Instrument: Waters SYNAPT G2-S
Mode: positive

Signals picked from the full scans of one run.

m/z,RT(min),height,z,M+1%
124.087,6.26,1.9e2,-,-
662.486,6.26,1.6e2,3,121
206.917,6.26,1.4e2,-,-
201.111,6.26,1.2e2,-,-
326.162,6.27,5.4e2,-,-
687.148,6.27,5.4e2,-,-
784.797,6.27,4.6e2,-,-
661.538,6.27,4.6e2,-,-
551.115,6.27,3.8e2,-,-
645.309,6.27,2.9e2,-,-
572.628,6.27,2.4e2,3,107
393.219,6.27,2.4e2,-,-
611.323,6.27,2.2e2,-,-
660.327,6.27,2.0e2,-,-
476.177,6.27,1.7e2,-,-
564.358,6.29,2.1e3,1,32
585.289,6.29,2.0e3,1,31
296.152,6.29,1.7e3,2,30
547.332,6.29,1.6e3,1,21
173.080,6.29,9.2e2,-,-
592.392,6.29,6.0e2,-,-
293.143,6.29,5.2e2,-,-
304.135,6.29,4.6e2,-,-
561.001,6.29,3.5e2,-,-
155.070,6.29,3.0e2,-,-
223.906,6.29,1.7e2,-,-
391.283,6.29,1.5e2,-,-
197.988,6.29,1.4e2,-,-
233.081,6.29,1.2e2,-,-
451.251,6.31,1.5e3,1,25
102.013,6.31,1.0e3,-,-
100.112,6.31,6.1e2,-,-
650.665,6.31,4.8e2,3,87
309.937,6.31,4.3e2,-,-
551.284,6.31,4.0e2,-,-
233.071,6.31,1.8e2,-,-
105.954,6.31,1.7e2,-,-
348.887,6.31,1.6e2,-,-
446.296,6.32,8.3e2,-,-
780.793,6.32,7.1e2,-,-
